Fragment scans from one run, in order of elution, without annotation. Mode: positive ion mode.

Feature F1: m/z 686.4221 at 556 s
158.9594;2|176.0550;2|216.9190;4
218.9152;3|226.9509;3|233.1829;5
234.1936;2|272.1591;2|289.2609;2
296.0081;2|404.1620;7|405.1587;3
405.1953;2|468.9472;2|535.4033;10
536.3392;2|536.4042;3|537.2946;2
684.4272;2|686.4196;100

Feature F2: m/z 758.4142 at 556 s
184.0721;38|185.0714;5|216.9269;21
218.9243;5|226.9296;11|226.9510;11
269.1476;6|359.2323;8|360.2426;5
404.1094;13|404.1647;100|405.1411;13
405.1660;16|405.1833;18|406.1456;7
422.0764;10|422.1328;14|422.1800;45
423.1486;8|423.1797;9|424.1810;6
758.4169;13

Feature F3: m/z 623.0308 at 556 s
134.9889;24|168.0005;18|176.0603;17
216.9210;57|226.9511;75|245.9077;17
289.9435;17|331.9550;17|351.9408;25
388.2791;23|393.9720;46|413.9778;44
415.9747;16|455.9853;42|457.9960;23
475.9991;56|477.9900;85|539.9413;31
540.0068;100|557.9526;20|558.0103;36
577.4172;16

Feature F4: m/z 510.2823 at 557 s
135.0815;3|161.0959;5|168.1078;3
172.0230;3|175.1029;7|231.1726;30
232.1812;7|233.1873;7|259.2071;4
260.2067;6|273.2169;15|276.8809;3
287.1835;4|287.2337;17|288.2451;5
325.1840;3|325.2981;4|336.8106;3
343.2976;100|344.3000;24|360.2484;4
361.2321;4

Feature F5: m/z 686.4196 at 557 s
135.0032;6|158.9600;10|173.9987;5
200.9473;10|216.9269;14|218.8876;3
218.9212;10|226.9476;23|233.1604;4
233.1890;5|274.1131;3|281.0011;4
298.9343;3|301.1490;3|329.9216;3
356.0947;3|404.1755;7|405.1560;4
406.1586;3|535.4018;11|536.3251;4
686.4194;100

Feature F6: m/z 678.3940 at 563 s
135.0038;6|200.9149;3|200.9516;30
216.9229;11|218.9244;2|226.9493;8
264.8546;3|270.9800;10|294.9471;3
336.8602;3|336.9310;10|338.9412;3
414.8753;2|527.3497;4|528.3678;2
560.4925;5|561.5035;3|622.3600;2
675.1854;2|678.3920;100

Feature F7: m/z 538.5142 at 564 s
200.9520;4|216.9211;3|236.2335;5
252.2670;13|256.2658;3|264.2666;100
265.2695;17|282.2761;18|283.2767;6

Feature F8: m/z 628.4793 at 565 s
141.0618;2|158.9667;6|176.0528;2
200.9512;5|206.8999;3|216.9176;3
218.9215;4|226.9516;11|269.9724;2
290.2284;3|294.9303;2|413.3367;2
560.3538;4|560.4956;100|560.6252;2
561.4212;5|561.4999;44|562.4997;7

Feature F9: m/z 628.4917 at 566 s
135.0023;5|142.9432;3|158.9669;13
164.8944;3|200.9480;6|216.9210;3
217.9290;3|218.9262;11|226.9475;10
231.1054;4|291.8980;5|457.2582;3
560.3080;4|560.4969;100|561.3993;5
561.5027;27|562.5139;3

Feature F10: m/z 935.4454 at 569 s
135.0031;3|158.9614;5|177.0739;2
200.9528;4|216.9254;6|218.9227;3
226.9479;22|243.9279;2|270.9754;4
312.0290;3|378.9322;2|394.8632;2
586.5385;2|598.8228;2|633.4346;2
784.3567;7|784.4404;41|785.3411;3
785.4400;13|786.4662;6|787.4430;6
935.4455;100

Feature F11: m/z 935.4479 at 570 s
134.9992;8|158.9631;11|200.9548;8
216.9287;13|226.9521;21|270.9880;7
294.9449;5|306.9686;5|352.8951;4
362.9346;5|388.8447;5|404.1262;10
404.1560;7|454.1542;6|501.3391;6
633.4353;4|784.4290;26|785.4425;35
786.4120;10|786.4556;13|787.4825;4
935.4465;100

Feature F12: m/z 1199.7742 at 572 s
134.9866;4|158.9685;5|226.9154;4
226.9519;19|270.9722;4|274.8800;4
286.9437;4|430.9059;4|460.8538;4
462.8786;5|504.7776;4|520.8274;4
553.2322;4|556.8477;4|561.4629;4
590.8180;6|655.4042;7|674.1300;4
708.7636;4|922.6076;4|930.3221;4
1199.7797;100

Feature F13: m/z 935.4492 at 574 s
158.9596;2|200.9555;4|216.9241;6
226.9116;2|226.9483;5|268.9474;1
270.9656;3|352.8994;1|362.9291;1
402.8149;1|404.1578;1|633.4204;2
634.4229;2|784.2787;2|784.3225;4
784.4264;26|785.2785;2|785.4370;15
786.3796;2|786.4395;5|787.4445;2
935.4462;100

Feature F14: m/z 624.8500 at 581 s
158.9640;34|200.9527;7|206.8925;4
216.9209;31|218.8965;5|218.9231;8
226.9499;55|331.9583;5|393.9692;7
413.9525;6|415.9621;7|455.9878;10
475.9961;8|477.9981;6|539.9274;5
540.0042;18|541.0101;6|557.9543;5
558.0014;6|622.0329;100|622.9319;6
623.0321;22

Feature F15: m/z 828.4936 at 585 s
134.9925;3|158.9606;10|176.0628;3
200.9471;2|216.9194;17|218.9159;5
226.8816;2|226.9493;39|229.0455;2
294.9407;4|312.0398;3|352.8951;12
354.8949;2|362.9129;4|420.8831;8
422.8871;3|430.9117;5|677.4404;4
677.4972;10|678.3793;3|678.4749;5
828.4938;100

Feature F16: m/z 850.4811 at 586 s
135.0001;13|158.9650;13|174.9485;4
200.9447;5|216.9119;7|218.9157;5
226.9468;19|270.9766;12|314.9836;4
420.8607;4|481.2513;5|481.3073;16
677.4769;10|679.5100;6|699.3195;8
699.3727;11|699.4667;100|700.3447;6
700.4662;47|701.4816;12|780.5547;5
848.4814;4

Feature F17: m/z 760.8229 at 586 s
135.0008;12|158.9196;7|158.9576;21
184.0244;6|184.0645;39|200.9487;22
216.9206;39|218.8833;5|218.9191;14
226.9508;100|266.8513;4|270.9825;7
294.9252;7|294.9471;12|352.8594;8
352.8892;11|354.8990;5|404.1712;6
411.1458;4|420.8741;6|422.8705;5
487.3327;4

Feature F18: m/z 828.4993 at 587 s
135.0042;5|158.9613;20|200.9569;6
216.9193;34|218.9147;9|219.9080;5
226.9521;85|270.9812;7|294.9232;7
336.9291;7|352.8266;5|352.8993;20
353.8919;4|354.8797;4|362.9286;9
420.8898;12|422.8699;4|430.8940;11
526.7503;5|677.4531;4|783.6315;5
828.4977;100

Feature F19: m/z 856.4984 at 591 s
134.9975;5|142.9383;3|158.9643;9
200.9531;7|208.8842;3|216.9254;7
218.9211;7|226.9506;20|244.9696;4
260.9424;3|270.9556;3|270.9785;5
310.9285;3|311.9255;3|312.0377;3
326.8960;3|362.9290;5|380.9638;4
430.9323;4|705.4835;11|706.4821;4
856.5031;100

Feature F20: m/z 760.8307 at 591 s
135.0024;4|158.9621;8|175.0287;5
176.0600;4|184.0742;32|200.9539;9
216.8758;5|216.9241;57|218.9210;14
226.9516;100|227.9539;4|244.9784;6
270.9872;4|286.0292;6|294.9384;8
352.9123;13|354.8890;4|362.9199;5
420.8795;9|430.9098;4|559.5142;6
560.5283;5

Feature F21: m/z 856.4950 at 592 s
134.9990;12|158.9632;34|192.1048;19
198.1206;18|200.9401;19|216.9233;35
218.9145;21|226.9001;14|226.9506;100
266.8559;15|270.9770;40|312.0423;15
352.8917;13|378.9138;12|390.9015;18
430.8768;14|462.8885;11|521.1674;12
649.0010;15|686.4205;13|705.4808;17
706.4625;17

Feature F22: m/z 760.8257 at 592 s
100.0941;4|101.0623;16|135.0045;6
158.9610;26|184.0710;26|200.9510;7
216.9206;48|218.9226;14|226.9499;100
227.9546;5|284.9104;8|294.9318;7
342.8488;3|352.8972;13|354.8931;4
362.9231;11|369.1425;3|405.1792;4
420.8688;8|430.9214;5|437.1378;3
492.8926;4

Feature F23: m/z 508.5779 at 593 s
134.0148;7|135.0023;10|176.0628;10
191.0314;6|256.1392;5|256.2943;6
317.1559;5|506.3303;6|508.5755;100

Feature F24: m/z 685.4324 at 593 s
685.4328;100

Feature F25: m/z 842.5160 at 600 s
158.9582;6|176.0624;3|200.9553;7
206.8969;5|216.9189;8|218.9219;4
226.9508;56|227.9492;4|270.9810;5
294.9307;4|296.9810;5|311.9263;4
362.9218;12|379.9211;3|430.9126;9
498.9191;4|691.4752;8|691.5350;4
840.2752;4|840.4022;8|840.4926;27
842.5123;100

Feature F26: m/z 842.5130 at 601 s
135.0024;9|158.9626;27|162.0337;6
200.9460;7|216.9233;19|226.9056;14
226.9499;100|227.9539;6|228.9562;9
270.9724;7|294.9413;15|306.9400;7
336.9181;8|362.9300;19|363.9356;10
420.8925;6|430.8928;9|430.9189;9
482.9845;8|691.5026;12|840.4930;26
842.5139;72

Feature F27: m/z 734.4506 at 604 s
120.0047;5|135.0023;16|158.9643;8
184.0766;12|190.9369;4|200.9546;31
216.9207;10|226.9532;51|256.9444;4
270.9770;12|325.2054;4|326.8912;7
386.8949;4|392.1139;4|404.1539;5
583.4424;12|622.2110;5|622.3276;21
623.2835;5|623.3273;5|624.3438;5
734.4602;100

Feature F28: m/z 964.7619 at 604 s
135.0052;12|158.9631;13|216.9234;20
218.9133;6|226.9499;100|270.9782;6
284.9206;6|294.9340;12|336.9283;15
352.8985;26|354.8981;18|362.9231;12
404.1685;12|404.9139;6|420.8844;32
422.8783;8|430.9122;13|488.8541;6
490.8522;7|500.9286;6|556.8703;6
603.4959;8

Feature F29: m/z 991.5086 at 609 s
134.0137;2|134.9917;2|158.9643;3
200.9491;4|216.9206;4|218.9176;2
226.9465;8|270.9780;3|547.3441;1
566.9000;2|689.5010;3|711.4763;2
840.2893;2|840.3344;1|840.4378;8
840.4982;16|841.3555;2|841.4397;2
841.4999;8|842.5001;5|843.5184;1
991.5125;100

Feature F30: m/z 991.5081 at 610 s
689.4802;1|690.4805;1|840.3226;1
840.5005;17|840.5992;1|841.3362;1
841.4984;8|842.3889;1|842.4635;2
842.5134;2|843.4562;1|843.5013;1
879.3925;1|991.5087;100

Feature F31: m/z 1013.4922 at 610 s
689.4868;16|690.4952;10|711.4736;100
712.3454;4|712.4751;46|713.4716;10
840.4925;2|862.4831;20|863.3879;2
863.4803;12|864.4409;3|864.4958;3
1013.4907;4

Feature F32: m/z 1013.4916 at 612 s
689.4724;14|690.4975;11|691.4890;5
711.2858;6|711.4698;100|712.3408;3
712.4778;60|713.4808;15|862.4845;15
863.4861;11|864.4907;4

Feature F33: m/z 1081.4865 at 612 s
226.9477;5|553.3700;13|553.4567;100
554.4534;32|555.4702;6|689.4791;9
690.4720;6|711.3494;6|711.4711;98
712.4738;66|713.4297;10|713.4772;19
862.4720;17|863.4826;10|884.4633;97
885.3264;6|885.4706;52|886.4065;7
886.4642;19|887.4733;7|1014.4934;6
1035.4894;10

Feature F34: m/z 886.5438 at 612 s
147.1116;3|162.0437;3|216.9208;7
226.9484;10|270.9762;11|271.9907;4
410.8618;3|412.8377;5|553.4321;4
553.4543;5|689.4849;9|690.4910;6
735.5494;4|840.2916;6|840.5034;100
841.2263;3|841.4334;21|841.5020;73
841.8914;3|842.5035;31|843.5131;6
886.5384;57

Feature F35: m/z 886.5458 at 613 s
162.0497;7|200.9502;6|216.9186;14
226.9519;26|270.9717;14|355.8142;5
362.9253;6|381.0294;5|406.9414;7
410.8698;6|412.8479;6|420.8843;7
553.4240;6|553.4688;17|840.5078;100
841.3425;6|841.4077;14|841.5076;67
842.5038;20|843.5137;6|884.5464;7
886.5380;70

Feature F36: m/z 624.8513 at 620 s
149.0186;7|158.9595;36|200.9496;7
216.9202;92|218.9194;21|224.9846;8
226.9176;13|226.9524;100|247.9386;7
267.9528;8|331.9461;7|352.8874;6
404.1231;6|475.9695;6|477.9983;9
539.9987;16|558.0210;20|621.8987;9
622.0305;100|622.9459;8|622.9933;19
623.0401;28

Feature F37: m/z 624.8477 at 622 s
134.0141;5|135.0053;5|150.9276;4
158.9639;19|200.9483;9|206.9783;5
216.9213;58|218.9157;10|226.9469;80
227.9591;5|289.9345;6|291.9238;5
352.8712;6|455.9791;6|476.0046;6
478.0006;5|539.9498;10|540.0175;19
558.0152;12|622.0259;100|622.9639;7
623.0322;18

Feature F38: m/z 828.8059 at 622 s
135.0025;5|158.9637;17|216.9218;34
218.8860;4|218.9166;13|226.9506;100
267.1589;5|270.9535;5|284.9142;10
286.0403;8|294.9241;5|301.1322;4
301.2193;4|352.7766;4|352.8948;14
354.8880;7|362.8940;5|362.9254;13
420.8777;12|422.8768;4|488.8614;6
826.5906;4

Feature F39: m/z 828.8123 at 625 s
134.9986;6|158.9662;16|216.8706;5
216.9237;54|218.9167;12|226.9507;100
227.9575;5|270.9759;13|280.9977;7
294.9368;11|312.0269;5|339.0449;5
352.8997;25|354.8885;11|362.8938;6
362.9300;8|420.8559;8|420.8877;13
422.8409;5|430.9158;7|556.8430;7
691.5004;5

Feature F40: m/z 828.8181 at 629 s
135.0044;6|158.9599;8|176.0642;6
200.9463;11|216.9209;45|218.9135;13
226.9507;100|227.9556;6|270.9713;4
294.9332;8|324.8842;4|352.8981;18
354.8922;8|362.8894;6|362.9341;11
420.8523;8|420.8853;11|422.8783;13
430.9116;8|460.1734;4|463.2003;4
488.8783;8

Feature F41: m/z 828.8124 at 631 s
135.0005;11|158.9627;31|176.0709;7
200.9400;8|216.8853;7|216.9190;39
218.9162;9|226.9495;100|227.9468;6
270.9787;5|294.9410;16|315.0043;5
352.8969;16|354.8954;13|362.9318;10
420.8821;17|421.8979;6|422.8615;9
488.8767;8|498.8884;5|556.8492;5
826.7507;9

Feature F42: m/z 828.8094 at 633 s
135.0030;7|158.9643;23|200.9511;12
216.9245;59|218.9206;17|226.9515;100
227.9571;6|270.9724;12|284.9109;6
286.9066;5|286.9741;5|294.9218;5
294.9475;6|352.8913;19|354.8904;9
362.9276;22|420.7878;6|420.8710;18
430.9031;5|488.8712;5|498.8950;5
826.5936;6

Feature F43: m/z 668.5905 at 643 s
134.9991;16|158.9645;27|176.0708;4
200.9495;18|202.9586;4|226.9505;54
270.9810;16|283.2039;4|294.9319;6
299.1284;5|311.2401;6|311.2903;40
312.3011;20|336.9357;4|362.8072;4
362.9160;5|467.0968;5|485.3779;9
666.6229;7|666.6564;5|668.5914;100

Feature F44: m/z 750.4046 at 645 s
134.9966;10|158.9643;4|162.0508;3
216.9228;13|218.9230;3|226.9529;21
270.9778;20|271.9784;3|272.0231;3
474.9660;4|616.5573;6|693.3708;3
709.1202;3|709.3804;100|710.2388;4
710.3882;52|711.2381;3|711.2768;5
711.3785;48|712.3829;14|713.4032;3
747.5664;3

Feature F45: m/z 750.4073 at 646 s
135.0034;14|158.9594;8|162.0494;4
204.0682;3|216.9209;15|218.9188;4
226.9523;30|227.9177;5|260.9479;5
270.9736;22|294.9411;3|315.0142;4
340.9611;4|410.9934;3|412.8558;4
616.5762;7|709.3782;100|710.3870;39
711.3783;58|712.3365;12|712.3891;16
713.3814;3

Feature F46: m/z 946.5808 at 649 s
135.0000;9|158.9607;7|198.9648;6
200.9503;13|216.9265;14|226.9512;42
270.9764;28|271.9767;5|294.9411;6
336.9283;26|404.9155;7|406.9563;7
430.9227;7|437.1208;5|450.8408;5
472.8858;6|474.9478;7|608.8749;8
634.8412;6|795.5577;13|796.5704;8
946.5839;100

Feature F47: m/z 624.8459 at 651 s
135.0004;7|158.9632;19|200.9465;17
204.9719;5|216.9210;32|218.9189;8
226.9505;50|291.9415;6|352.9077;6
353.9556;6|413.9700;7|455.9738;7
457.9793;5|476.0002;5|477.9902;12
478.9850;5|539.9882;14|621.8934;6
621.9367;8|622.0270;100|622.9375;7
623.0309;27

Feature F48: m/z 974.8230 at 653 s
135.0030;5|158.9684;7|200.9520;5
216.9152;2|226.9508;100|265.9691;2
270.9704;5|292.9511;2|294.9389;11
297.9807;2|298.0326;3|352.8642;2
362.8582;3|362.9296;38|363.9192;6
430.9099;37|437.1457;2|498.8916;9
566.8695;8|634.8527;3|634.8975;3
702.8444;3

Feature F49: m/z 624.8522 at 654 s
134.9997;8|158.9622;31|175.0122;6
176.0607;7|200.9557;14|216.9211;52
218.9168;8|226.9536;86|227.9561;7
269.2344;10|270.9685;6|311.9452;7
353.9500;8|354.8990;6|430.9232;6
475.9663;9|477.9743;6|477.9993;9
540.0161;27|621.8320;6|622.0233;100
623.0421;22

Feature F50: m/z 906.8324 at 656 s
134.9942;3|158.9628;15|226.9492;100
227.9528;10|228.9543;2|244.9531;3
270.9576;3|294.9391;13|296.9938;3
298.0427;3|362.9214;34|406.9592;2
430.8077;3|430.9101;29|431.9281;3
433.1835;2|437.2008;2|488.8972;2
496.9852;2|498.8965;11|566.8773;3

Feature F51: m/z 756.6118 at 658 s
134.9957;11|136.0100;6|158.9654;17
174.0132;5|200.9508;15|205.1167;5
216.9253;10|226.9489;30|270.9669;10
352.8910;7|406.9483;6|415.3095;5
420.8561;7|430.9097;7|620.5264;5
688.4816;14|688.5189;14|688.6151;100
689.3517;6|689.5052;8|689.6328;54
690.6106;6

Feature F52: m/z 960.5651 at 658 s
134.9964;7|156.9821;8|158.9615;22
216.9222;8|226.9503;100|270.9782;6
284.9082;5|294.9103;6|352.8862;6
362.9222;9|416.7932;4|420.8709;6
430.9039;16|498.9118;4|610.9088;5
688.5955;10|689.6241;10|690.6525;4

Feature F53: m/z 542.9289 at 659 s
132.9810;6|134.0111;8|135.0016;100
136.0037;10|156.9444;6|158.9674;6
174.9482;6|200.9516;39|204.0652;10
204.9832;11|226.9406;7|270.0068;7
270.9647;16|406.9082;5

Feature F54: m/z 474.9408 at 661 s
132.9871;5|134.0177;15|134.9765;17
135.0000;100|148.0301;5|200.9493;12
202.9804;9|270.9629;8|360.2232;5
472.3078;9|473.3266;5

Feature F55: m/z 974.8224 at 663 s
158.9628;14|218.9670;3|226.8372;3
226.8997;6|226.9513;100|228.9596;4
270.9729;4|294.9451;23|298.0279;6
354.9123;3|362.8368;4|362.9286;52
363.9217;5|430.9145;50|431.9131;8
432.9229;4|498.8966;7|499.8874;3
566.9031;6|634.8851;3|635.8493;4
702.5938;3

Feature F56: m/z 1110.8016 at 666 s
136.0549;8|226.9487;100|270.9696;19
284.9073;7|294.9386;12|298.0149;9
362.9151;47|363.9280;7|430.8665;18
430.9161;68|432.9158;6|435.0734;6
474.9292;7|498.9007;39|520.8447;6
566.8078;7|566.8630;16|566.8998;21
634.8820;20|688.5891;6|702.8725;16
838.8668;7

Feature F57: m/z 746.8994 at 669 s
134.0196;6|135.0007;57|158.9581;7
200.9523;67|202.9888;9|216.9268;8
226.9474;44|269.9959;12|270.9761;100
271.9803;16|302.9847;6|336.9187;13
338.9208;5|338.9442;8|342.0064;6
343.0641;6|362.9389;5|404.9114;6
405.0370;6|475.8196;6|478.9615;7
544.0534;5

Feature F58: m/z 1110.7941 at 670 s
136.0037;9|158.9592;16|176.0684;8
226.9512;100|227.9577;8|270.9794;11
294.9401;21|298.0169;8|362.8647;7
362.9273;69|364.9219;9|430.9128;96
431.9101;12|437.1853;9|465.2112;7
498.9046;37|566.8424;16|566.8903;28
634.8789;22|702.8719;15|770.8618;8
838.8903;8

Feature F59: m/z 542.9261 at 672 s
134.0158;6|135.0004;100|158.9607;5
200.9478;18|202.9829;6|213.1393;5
226.9606;4|269.0055;4|270.9468;9
270.9751;14|311.2872;7

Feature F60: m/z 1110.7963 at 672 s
158.9645;17|165.9878;7|226.8881;11
226.9499;100|227.9563;16|270.9771;12
294.9424;19|345.3096;8|362.8733;7
362.9235;50|406.9557;7|430.8470;9
430.9101;77|498.8952;41|566.7935;7
566.8540;11|566.8958;22|634.7586;8
634.8834;16|637.9686;10|702.8818;10
770.8494;13

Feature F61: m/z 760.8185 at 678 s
134.9997;15|158.9603;16|176.0650;12
184.0640;12|200.9443;15|216.9132;32
218.8794;7|218.9195;18|226.9507;100
227.9449;6|270.9459;8|270.9740;30
315.0074;6|351.9409;6|352.8911;17
362.9286;8|405.9450;6|420.8785;15
430.8836;6|430.9126;6|673.4949;7
757.3348;6

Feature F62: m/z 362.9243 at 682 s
158.9629;100|160.0323;9|161.0190;5
162.0088;6|226.9473;37|265.1328;5
295.0883;5|295.1282;7|361.1303;5

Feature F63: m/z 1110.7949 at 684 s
158.9628;19|226.9509;100|227.9520;5
241.0660;5|270.9692;11|294.9453;7
359.1862;5|362.8589;5|362.9211;46
406.9654;8|430.9118;66|431.9337;6
498.8429;9|498.9064;14|500.9527;6
547.1393;5|566.9008;22|634.8925;7
702.7740;7|702.8591;12|770.8539;10
907.7335;5

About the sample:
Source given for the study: animalia
Acquired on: maXis
Preparation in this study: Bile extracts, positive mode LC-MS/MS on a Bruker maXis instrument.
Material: bile
Method: positive mode LC-MS/MS, maXis
Project: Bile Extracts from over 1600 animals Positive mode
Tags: Bile Acids, Animals, Bile Salts
MassIVE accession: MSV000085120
